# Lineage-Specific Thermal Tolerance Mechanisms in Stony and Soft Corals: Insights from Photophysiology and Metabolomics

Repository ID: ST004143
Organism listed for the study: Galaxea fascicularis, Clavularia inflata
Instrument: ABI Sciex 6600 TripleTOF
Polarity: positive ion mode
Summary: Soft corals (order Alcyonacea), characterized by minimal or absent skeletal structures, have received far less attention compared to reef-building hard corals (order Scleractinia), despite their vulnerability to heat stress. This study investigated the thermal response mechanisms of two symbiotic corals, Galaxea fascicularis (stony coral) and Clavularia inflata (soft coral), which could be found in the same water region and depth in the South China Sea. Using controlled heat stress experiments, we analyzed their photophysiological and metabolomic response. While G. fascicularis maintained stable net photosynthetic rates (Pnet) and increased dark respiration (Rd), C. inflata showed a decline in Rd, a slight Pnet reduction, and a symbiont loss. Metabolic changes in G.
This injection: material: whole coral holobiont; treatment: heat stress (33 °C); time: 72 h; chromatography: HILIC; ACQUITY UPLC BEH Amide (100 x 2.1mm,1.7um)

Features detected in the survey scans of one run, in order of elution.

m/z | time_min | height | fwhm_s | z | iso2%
137.082 | 5.94 | 1.3e6 | 12 | - | -
98.060 | 5.94 | 1.3e6 | 14 | - | -
97.040 | 5.94 | 1.2e6 | 12 | - | -
147.085 | 5.95 | 5.5e6 | 11 | - | -
100.051 | 5.95 | 5.3e6 | 13 | - | -
132.066 | 5.95 | 5.1e6 | 10 | 1 | -
171.076 | 5.95 | 4.7e6 | 18 | - | -
128.071 | 5.95 | 3.6e6 | 10 | - | -
214.143 | 5.95 | 2.9e6 | 9 | - | -
131.129 | 5.95 | 2.5e6 | 17 | - | -
311.047 | 5.95 | 1.6e6 | 7 | - | -
217.154 | 5.95 | 1.5e6 | 3 | - | -
192.107 | 5.95 | 1.2e6 | 3 | - | -
146.071 | 5.95 | 1.1e6 | 13 | - | -
502.241 | 5.95 | 9.3e5 | 8 | - | -
179.093 | 5.95 | 8.6e5 | 9 | - | -
125.025 | 5.95 | 8.1e5 | 9 | - | -
76.076 | 5.96 | 3.8e6 | 8 | - | -
108.056 | 5.96 | 3.4e6 | 12 | - | -
189.113 | 5.96 | 1.5e6 | 4 | - | -
140.093 | 5.96 | 1.4e6 | 11 | - | -
159.067 | 5.96 | 1.3e6 | 12 | - | -
228.145 | 5.96 | 1.2e6 | 6 | - | -
165.077 | 5.96 | 1.1e6 | 12 | - | -
273.156 | 5.96 | 1.1e6 | 7 | - | -
139.098 | 5.96 | 1.0e6 | 9 | - | -
127.061 | 5.96 | 9.9e5 | 12 | - | -
278.953 | 5.96 | 9.8e5 | 5 | - | -
200.103 | 5.96 | 9.7e5 | 4 | - | -
174.076 | 5.97 | 6.6e6 | 4 | - | -
297.185 | 5.97 | 3.2e6 | 9 | - | -
159.113 | 5.97 | 3.1e6 | 9 | - | -
149.082 | 5.97 | 2.4e6 | 20 | - | -
112.051 | 5.97 | 1.2e6 | 11 | - | -
81.045 | 5.97 | 1.1e6 | 11 | - | -
172.087 | 5.97 | 1.0e6 | 9 | - | -
145.061 | 5.97 | 9.2e5 | 7 | - | -
177.066 | 5.97 | 9.1e5 | 12 | - | -
98.071 | 5.98 | 7.2e6 | 15 | - | -
82.065 | 5.98 | 4.8e6 | 12 | - | -
96.056 | 5.98 | 4.6e6 | 13 | - | -
101.071 | 5.98 | 4.4e6 | 22 | - | -
125.071 | 5.98 | 2.7e6 | 13 | - | -
150.077 | 5.98 | 2.2e6 | 13 | - | -
121.089 | 5.98 | 2.0e6 | 4 | - | -
413.172 | 5.98 | 2.0e6 | 9 | - | -
130.086 | 5.98 | 1.7e6 | 7 | - | -
299.201 | 5.98 | 1.7e6 | 7 | - | -
138.066 | 5.98 | 1.5e6 | 9 | - | -
181.100 | 5.98 | 1.4e6 | 5 | - | -
200.093 | 5.98 | 1.3e6 | 13 | - | -
158.071 | 5.98 | 1.1e6 | 13 | - | -
144.066 | 5.98 | 1.1e6 | 7 | - | -
126.022 | 5.98 | 9.6e5 | 8 | - | -
381.079 | 5.99 | 7.2e6 | 3 | 1 | -
99.055 | 5.99 | 6.7e6 | 26 | - | -
87.055 | 5.99 | 3.1e6 | 13 | - | -
127.073 | 5.99 | 1.7e6 | 10 | - | -
91.050 | 5.99 | 1.4e6 | 11 | - | -
90.055 | 5.99 | 1.3e6 | 5 | - | -
173.092 | 5.99 | 1.0e6 | 7 | - | -
178.109 | 5.99 | 9.9e5 | 13 | - | -
88.051 | 5.99 | 9.5e5 | 9 | - | -
453.100 | 5.99 | 8.7e5 | 5 | - | -
365.105 | 6.00 | 5.9e6 | 4 | 1 | -
190.144 | 6.00 | 3.8e6 | 7 | - | -
173.082 | 6.00 | 2.0e6 | 17 | - | -
99.067 | 6.00 | 2.0e6 | 11 | - | -
101.035 | 6.00 | 1.2e6 | 14 | - | -
102.066 | 6.00 | 9.3e5 | 14 | - | -
192.134 | 6.01 | 4.0e6 | 12 | - | -
163.071 | 6.01 | 3.4e6 | 3 | - | -
111.055 | 6.01 | 3.1e6 | 17 | - | -
176.092 | 6.01 | 2.8e6 | 13 | - | -
135.067 | 6.01 | 2.4e6 | 14 | - | -
85.040 | 6.01 | 1.6e6 | 22 | - | -
187.098 | 6.01 | 1.4e6 | 16 | - | -
192.108 | 6.01 | 1.4e6 | 9 | - | -
192.141 | 6.01 | 1.1e6 | 3 | - | -
127.087 | 6.01 | 1.0e6 | 13 | - | -
275.124 | 6.02 | 4.1e6 | 5 | - | -
359.181 | 6.02 | 3.2e6 | 4 | - | -
160.108 | 6.02 | 2.3e6 | 5 | - | -
562.374 | 6.02 | 1.8e6 | 9 | - | -
303.192 | 6.02 | 1.5e6 | 4 | - | -
160.106 | 6.02 | 1.5e6 | 7 | - | -
103.050 | 6.02 | 1.3e6 | 57 | - | -
185.082 | 6.02 | 1.2e6 | 13 | - | -
180.077 | 6.02 | 8.4e5 | 11 | - | -
122.071 | 6.03 | 6.2e6 | 17 | - | -
118.086 | 6.03 | 5.9e6 | 7 | - | -
112.062 | 6.03 | 4.4e6 | 15 | - | -
84.056 | 6.03 | 4.1e6 | 18 | - | -
108.056 | 6.03 | 4.0e6 | 7 | - | -
125.082 | 6.03 | 3.6e6 | 20 | - | -
161.082 | 6.03 | 2.3e6 | 18 | - | -
216.123 | 6.03 | 1.4e6 | 8 | - | -
130.061 | 6.03 | 1.1e6 | 9 | - | -
235.129 | 6.03 | 1.0e6 | 5 | - | -
159.121 | 6.03 | 8.2e5 | 7 | - | -
